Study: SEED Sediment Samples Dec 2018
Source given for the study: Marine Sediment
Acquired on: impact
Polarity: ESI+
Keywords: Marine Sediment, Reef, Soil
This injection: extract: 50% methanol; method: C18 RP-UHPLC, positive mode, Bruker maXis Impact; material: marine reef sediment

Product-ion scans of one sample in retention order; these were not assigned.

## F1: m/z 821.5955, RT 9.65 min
158.9590 1
200.9475 2
216.9183 3
218.9170 2
226.9475 5
227.1963 100
228.1995 13
229.2012 1
271.2243 1
310.9245 1
541.3661 1
821.5956 17

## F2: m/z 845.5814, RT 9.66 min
845.5814 100

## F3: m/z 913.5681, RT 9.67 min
90.9752 7
158.9617 16
200.9486 20
226.9488 22
336.9183 9
368.8943 5
378.9092 8
404.9027 5
436.8693 4
446.8951 5
472.8915 4
845.5818 100
846.5814 51
847.5881 9
909.6478 20
910.6519 17
911.6424 5
913.5765 19

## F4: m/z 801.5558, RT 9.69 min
801.5564 100
801.9354 1

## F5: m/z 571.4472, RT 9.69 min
90.9745 3
158.9609 7
184.8844 4
200.9476 16
216.9149 2
226.9505 4
232.9040 3
242.8439 5
252.8680 3
569.3074 10
571.4448 100

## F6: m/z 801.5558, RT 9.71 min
226.9467 1
801.5558 100

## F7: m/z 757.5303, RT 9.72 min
757.5302 100

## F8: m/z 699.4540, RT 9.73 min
90.9756 13
158.9608 36
190.9171 4
200.9482 14
218.9123 3
226.8721 3
226.9473 100
227.9524 4
294.8633 5
294.9288 5
328.8851 3
362.8506 6
362.9144 9
430.8292 4
430.9043 11
669.4547 7
669.9410 5
699.4454 17

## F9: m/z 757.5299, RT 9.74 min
757.5299 100

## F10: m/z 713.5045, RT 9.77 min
713.5044 100

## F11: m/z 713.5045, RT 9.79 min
713.5048 100

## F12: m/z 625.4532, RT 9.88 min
216.9185 1
226.9476 1
477.9823 1
539.9952 1
622.0173 11
623.0179 3
625.4533 100

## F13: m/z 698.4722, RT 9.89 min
90.9748 10
158.9599 30
200.9476 21
216.9161 3
218.9161 6
226.9476 100
294.9301 7
352.8939 4
362.9177 9
430.8264 3
430.9043 3
695.4490 4
695.9537 4
698.4727 78

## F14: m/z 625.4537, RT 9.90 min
90.9751 1
158.9608 1
200.9510 1
216.9173 2
226.9469 3
289.9378 1
331.9409 1
393.9612 1
413.9691 1
455.9803 1
475.9871 1
477.9821 2
539.9971 4
540.9958 1
558.0052 1
622.0157 36
623.0204 9
625.4535 100

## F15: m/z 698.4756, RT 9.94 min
90.9761 9
158.9601 36
200.9479 12
216.9184 6
218.9159 6
226.8706 4
226.9472 100
227.9501 3
232.9037 5
294.9305 4
326.8973 5
362.8425 3
362.9189 12
430.9031 4
695.4433 4
698.4728 92

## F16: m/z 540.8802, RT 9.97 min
64.9774 4
90.9754 5
158.9596 4
200.9478 100
226.9478 3
252.8745 3
256.2589 33
257.2603 5
274.2714 5
282.2712 3
283.2573 13
284.2906 13
285.2895 5
286.2922 2
311.2876 29
312.2909 7
313.2906 2
336.9164 4

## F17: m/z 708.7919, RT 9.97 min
158.9611 24
174.9500 8
184.8895 6
190.9212 6
200.9491 100
216.9172 7
226.9470 32
232.9054 10
234.9023 6
242.8419 8
242.9341 6
252.8719 8
310.9217 23
336.9188 12
368.8821 6
404.9017 10
706.4330 7
707.1658 15

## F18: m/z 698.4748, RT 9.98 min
90.9749 10
158.9615 22
200.9469 20
216.9143 5
218.9152 8
226.9470 100
294.8542 3
294.9298 3
326.8895 4
336.9154 4
362.9211 11
378.9105 5
430.9024 9
569.3744 3
696.4417 4
698.4750 40

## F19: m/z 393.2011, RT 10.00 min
90.9758 11
158.9595 4
184.8908 3
226.9484 4
391.1807 4
393.2015 100

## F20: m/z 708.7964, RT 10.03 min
90.9744 6
158.9617 15
174.9469 8
200.9478 100
201.9507 6
226.9462 27
232.9063 8
242.9325 5
300.8912 8
310.9221 5
336.9180 33
368.7863 5
368.8801 10
378.9104 7
404.9134 6
437.1812 6
705.4468 6
707.1611 15

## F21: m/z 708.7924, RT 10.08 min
90.9748 6
158.9618 12
174.9472 11
200.9466 100
216.9214 16
226.9457 36
232.9100 5
242.9350 5
300.8891 7
310.9189 9
320.8571 6
336.9189 16
378.9084 10
404.9030 5
420.8809 5
437.1959 5
683.4209 9
707.1641 8

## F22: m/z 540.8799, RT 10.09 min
64.9761 7
158.9617 6
184.8854 5
200.9486 100
216.9198 3
226.9459 3
256.2581 26
257.2631 6
282.2746 7
283.2611 11
284.2591 4
284.2898 17
285.2939 5
294.8561 5
311.2917 23
312.2918 6
336.9204 5
538.3389 4

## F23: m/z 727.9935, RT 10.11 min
90.9761 11
158.9596 30
200.9485 15
216.9162 31
218.9203 8
226.9479 65
252.8716 17
264.9230 6
320.8595 16
352.8932 11
354.8849 6
388.8438 7
456.8224 7
685.4263 19
686.4211 8
704.4261 10
726.4758 7
727.9945 100

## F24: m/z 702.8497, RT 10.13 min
90.9756 4
158.9613 23
174.9513 2
200.9475 9
216.9149 4
218.9126 3
226.9469 100
227.9498 4
294.8576 2
294.9343 5
336.9180 2
362.8477 2
362.9195 13
430.9064 7
699.4794 2
699.9499 6
700.4464 4
700.9573 2

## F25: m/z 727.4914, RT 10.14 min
90.9740 9
158.9615 40
200.9463 17
216.9192 47
218.9210 7
226.9466 63
252.8725 17
318.8659 5
320.8535 13
352.8947 5
354.8883 6
420.8770 6
446.8908 6
456.8283 6
685.4255 42
686.4235 8
704.7640 9
727.4913 100

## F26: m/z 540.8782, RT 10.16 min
64.9767 10
158.9585 5
200.9483 100
201.9543 5
218.9173 4
226.8755 3
226.9476 4
256.2576 22
257.2686 2
268.9349 2
274.2677 3
282.2773 4
283.2575 11
284.2883 14
311.2894 19
312.2938 5
336.9171 8
539.3326 2

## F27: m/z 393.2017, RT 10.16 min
90.9748 14
158.9608 8
226.9451 8
391.1843 4
393.2013 100

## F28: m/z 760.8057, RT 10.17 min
90.9739 5
158.9600 18
200.9494 12
216.9180 41
218.9154 11
226.9471 100
227.9487 3
228.9470 3
294.9269 4
352.8901 23
354.8858 9
362.9162 9
404.9045 3
420.8773 11
422.8749 5
430.9014 6
757.5319 6
758.5369 3

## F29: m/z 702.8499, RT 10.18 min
90.9746 9
140.0644 2
158.9617 25
200.9486 8
216.9200 2
226.8727 2
226.9466 100
227.9507 4
294.9323 5
360.8463 2
362.8434 3
362.9197 16
363.9241 4
430.9086 4
699.4531 2
699.5051 2
699.9561 2
700.4492 2

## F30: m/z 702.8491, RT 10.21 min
90.9749 9
120.9879 2
158.9606 29
200.9482 10
216.9196 6
218.9168 2
226.8732 2
226.9471 100
227.9500 5
232.9036 2
294.9337 6
336.9161 2
362.9185 14
430.9024 4
498.8893 2
699.4571 3
700.4664 6
